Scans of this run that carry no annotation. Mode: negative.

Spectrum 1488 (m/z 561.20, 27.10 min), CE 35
{534.43, 100}, {528.77, 60}, {514.76, 33}

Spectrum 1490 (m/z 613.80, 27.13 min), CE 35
{591.23, 100}, {576.08, 78}, {568.10, 39}, {585.63, 37}, {570.56, 18}, {556.00, 16}, {582.07, 12}, {596.57, 10}, {517.76, 10}, {595.66, 10}

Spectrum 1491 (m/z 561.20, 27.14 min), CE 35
{514.78, 100}, {521.05, 63}, {551.76, 36}, {542.91, 22}, {528.85, 10}, {525.40, 8}, {543.75, 8}, {537.81, 6}, {539.50, 6}, {516.67, 6}, {464.30, 3}

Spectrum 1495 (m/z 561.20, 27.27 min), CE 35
{551.68, 100}, {514.90, 90}, {542.96, 58}, {543.64, 37}, {538.98, 37}, {537.54, 36}, {542.14, 31}, {532.59, 25}, {521.38, 19}, {472.01, 17}, {516.70, 13}, {254.14, 12}, {488.94, 12}, {517.94, 8}, {487.89, 5}

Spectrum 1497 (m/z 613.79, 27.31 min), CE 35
{544.23, 100}, {479.82, 75}, {567.82, 71}, {553.62, 51}, {555.29, 40}, {566.35, 38}, {604.39, 36}, {569.79, 30}, {582.31, 27}, {583.73, 19}, {226.13, 17}, {545.07, 17}

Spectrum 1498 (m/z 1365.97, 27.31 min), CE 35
{1297.42, 100}

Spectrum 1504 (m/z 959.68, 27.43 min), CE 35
{863.28, 100}

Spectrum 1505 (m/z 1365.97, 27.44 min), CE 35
{1206.41, 100}

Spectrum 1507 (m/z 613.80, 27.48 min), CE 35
{562.40, 100}, {582.00, 95}, {570.78, 79}, {595.75, 54}, {508.90, 46}, {375.86, 32}, {590.79, 32}, {483.77, 22}, {556.19, 21}, {568.74, 19}, {566.85, 16}, {397.94, 12}

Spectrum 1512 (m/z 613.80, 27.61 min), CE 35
{605.10, 100}, {590.86, 32}, {541.30, 30}, {595.90, 25}, {566.87, 23}, {543.97, 18}, {599.94, 15}, {583.83, 13}, {586.84, 8}, {563.62, 8}, {529.00, 7}, {567.54, 7}

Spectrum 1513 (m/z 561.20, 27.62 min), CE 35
{542.77, 100}, {514.94, 60}, {543.62, 47}, {560.83, 38}, {473.69, 31}, {421.29, 27}, {531.07, 25}, {537.97, 24}, {524.86, 22}, {470.62, 21}, {517.46, 12}, {540.28, 12}, {551.83, 10}, {486.80, 10}, {545.85, 8}, {472.14, 8}, {444.86, 8}, {493.83, 7}

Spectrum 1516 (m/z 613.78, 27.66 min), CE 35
{595.86, 100}, {567.89, 88}, {570.30, 61}, {590.34, 47}, {605.31, 28}, {568.94, 26}, {584.98, 23}, {522.66, 21}, {575.78, 20}, {566.88, 19}, {613.74, 16}

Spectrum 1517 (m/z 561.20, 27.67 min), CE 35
{515.98, 100}, {515.22, 89}, {542.72, 80}, {543.35, 72}, {520.87, 67}, {517.04, 67}, {506.63, 42}, {471.67, 34}, {494.03, 28}, {551.99, 26}, {347.91, 21}, {365.55, 18}, {414.84, 15}, {540.77, 15}, {537.89, 14}, {496.84, 12}, {546.76, 11}

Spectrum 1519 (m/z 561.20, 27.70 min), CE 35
{543.24, 100}, {551.90, 93}, {420.54, 44}, {464.99, 27}, {515.03, 23}, {515.92, 23}, {538.49, 21}, {488.03, 19}, {517.85, 15}, {470.79, 15}, {516.66, 13}, {502.89, 12}, {473.42, 12}, {560.90, 7}

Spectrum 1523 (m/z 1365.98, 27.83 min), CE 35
{1106.20, 100}

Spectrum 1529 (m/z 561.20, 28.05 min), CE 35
{514.92, 100}, {552.16, 74}, {472.74, 20}, {536.69, 17}, {544.84, 14}, {254.92, 14}, {499.81, 13}, {473.87, 13}, {531.39, 12}, {517.34, 12}, {535.35, 12}, {543.65, 8}, {493.04, 7}, {485.82, 7}

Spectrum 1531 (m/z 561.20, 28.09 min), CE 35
{537.56, 100}, {542.73, 84}, {546.57, 83}, {544.02, 54}, {534.01, 52}, {493.04, 49}, {428.94, 38}, {498.76, 19}, {514.71, 18}, {502.48, 16}, {551.44, 12}, {504.65, 12}, {530.84, 12}, {470.96, 11}

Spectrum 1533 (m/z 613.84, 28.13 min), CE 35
{595.71, 100}, {590.19, 75}, {517.80, 60}, {573.72, 31}, {567.75, 26}, {496.13, 24}, {499.98, 24}, {516.26, 23}, {438.47, 22}, {527.07, 18}, {522.05, 17}, {570.97, 14}, {551.01, 13}, {575.89, 11}, {596.43, 4}

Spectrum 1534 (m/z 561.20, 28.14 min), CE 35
{542.58, 100}, {551.51, 60}, {523.89, 39}, {517.10, 38}, {543.93, 35}, {553.02, 33}, {493.21, 33}, {515.02, 32}, {529.93, 29}, {498.48, 27}, {502.86, 23}, {461.14, 16}, {531.89, 15}, {549.88, 15}, {489.95, 14}, {398.77, 12}, {529.22, 12}, {405.40, 9}, {473.07, 9}, {515.87, 8}

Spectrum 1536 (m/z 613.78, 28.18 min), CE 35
{591.12, 100}, {604.60, 86}, {567.92, 66}, {591.79, 34}, {595.75, 33}, {596.49, 22}, {566.79, 16}, {550.85, 16}, {569.66, 12}, {572.63, 11}, {528.93, 10}, {549.77, 9}, {529.82, 9}, {524.86, 8}

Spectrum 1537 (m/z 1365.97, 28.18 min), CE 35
{1304.11, 100}

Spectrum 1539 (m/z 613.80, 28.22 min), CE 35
{583.01, 100}, {523.71, 45}, {584.40, 43}, {590.27, 41}, {576.95, 40}, {570.74, 37}, {595.89, 37}, {587.45, 35}, {545.89, 15}, {569.67, 12}, {566.57, 8}, {576.11, 8}

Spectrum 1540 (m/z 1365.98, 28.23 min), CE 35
{1206.10, 100}, {1322.57, 40}

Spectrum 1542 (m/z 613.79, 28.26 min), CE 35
{567.99, 100}, {562.43, 99}, {591.58, 65}, {546.08, 57}, {581.89, 36}, {542.19, 28}, {337.07, 27}, {596.03, 18}, {595.03, 16}

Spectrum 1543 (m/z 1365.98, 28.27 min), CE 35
{435.66, 100}

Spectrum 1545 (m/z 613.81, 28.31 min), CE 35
{605.59, 100}, {604.98, 64}, {573.57, 56}, {523.89, 55}, {595.74, 47}, {613.85, 45}, {582.61, 39}, {479.51, 35}, {567.76, 33}, {590.96, 33}, {269.20, 20}, {525.04, 19}, {552.13, 13}, {549.96, 9}

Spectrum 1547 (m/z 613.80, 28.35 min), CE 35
{590.26, 100}, {592.40, 78}, {567.17, 73}, {567.86, 63}, {555.85, 49}, {545.07, 44}, {568.69, 41}, {456.85, 40}, {604.24, 40}, {598.34, 31}, {594.87, 19}

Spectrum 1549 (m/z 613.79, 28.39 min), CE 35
{578.13, 100}, {594.91, 88}, {566.75, 53}, {597.38, 41}, {595.59, 31}, {490.82, 30}, {589.95, 19}, {569.02, 19}, {554.78, 14}, {399.27, 13}

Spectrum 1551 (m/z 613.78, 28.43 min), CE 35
{595.52, 100}, {545.72, 30}, {553.84, 30}, {529.67, 26}, {467.93, 22}, {569.45, 17}, {549.88, 12}, {454.49, 10}, {517.86, 10}, {567.27, 10}, {533.52, 9}, {586.36, 9}, {495.83, 8}, {568.10, 8}, {479.73, 8}, {572.98, 6}, {527.81, 5}, {500.87, 5}, {558.84, 4}

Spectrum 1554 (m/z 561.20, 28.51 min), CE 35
{494.86, 100}, {552.06, 73}, {543.70, 46}, {539.39, 21}, {532.70, 20}, {537.98, 20}, {517.01, 20}, {485.02, 10}, {515.84, 9}, {499.91, 7}, {492.95, 6}, {514.83, 6}, {398.96, 4}

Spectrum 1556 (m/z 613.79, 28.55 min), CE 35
{581.68, 100}, {567.74, 81}, {595.24, 73}, {605.22, 59}, {606.40, 53}, {283.72, 39}, {565.42, 38}, {590.57, 30}, {594.53, 26}, {596.87, 23}, {400.32, 19}, {467.89, 16}, {495.93, 14}, {598.84, 14}, {575.72, 12}, {467.24, 7}

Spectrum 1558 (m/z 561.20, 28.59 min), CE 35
{542.83, 100}, {514.91, 73}, {552.67, 64}, {543.43, 52}, {492.88, 35}, {525.13, 25}, {544.05, 20}, {539.76, 18}, {553.31, 17}, {486.60, 16}, {498.69, 16}, {487.71, 15}, {494.02, 11}, {546.97, 11}, {529.34, 10}, {560.85, 10}

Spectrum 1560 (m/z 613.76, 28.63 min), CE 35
{604.54, 100}, {581.57, 92}, {582.32, 62}, {567.96, 58}, {554.40, 54}, {595.90, 52}, {544.08, 50}, {538.69, 26}, {592.81, 23}, {596.84, 19}, {594.97, 14}, {494.54, 10}, {567.24, 10}

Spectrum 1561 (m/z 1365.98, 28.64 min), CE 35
{1231.19, 100}

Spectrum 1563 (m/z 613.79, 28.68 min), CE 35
{575.65, 100}, {567.85, 89}, {581.13, 80}, {468.06, 51}, {599.62, 46}, {596.14, 44}, {604.67, 39}, {591.17, 37}, {563.34, 25}, {549.98, 23}, {526.06, 20}, {596.97, 13}, {357.16, 12}, {422.72, 10}

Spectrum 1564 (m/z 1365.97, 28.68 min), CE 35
{1205.94, 100}

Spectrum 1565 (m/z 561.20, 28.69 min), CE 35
{515.00, 100}, {516.85, 56}, {473.73, 32}, {476.68, 32}, {545.62, 26}, {497.07, 23}, {552.83, 23}, {469.12, 14}, {542.61, 11}, {304.16, 10}

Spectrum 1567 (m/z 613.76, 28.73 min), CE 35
{604.31, 100}, {429.97, 63}, {567.61, 61}, {605.38, 32}, {597.92, 29}, {578.00, 26}, {566.84, 25}, {569.60, 21}, {590.50, 15}, {511.06, 15}, {523.88, 11}, {591.25, 11}, {551.86, 9}, {581.85, 9}, {407.20, 7}

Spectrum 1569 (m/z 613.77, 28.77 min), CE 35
{590.33, 100}, {567.79, 83}, {550.95, 72}, {537.73, 61}, {604.15, 59}, {490.88, 57}, {497.85, 48}, {478.86, 30}, {584.94, 21}, {362.66, 19}

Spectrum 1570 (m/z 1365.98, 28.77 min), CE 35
{1206.18, 100}, {1106.00, 26}

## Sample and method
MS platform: LTQ-FT (Thermo Fisher Scientific)
Run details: blank or medium control
Study: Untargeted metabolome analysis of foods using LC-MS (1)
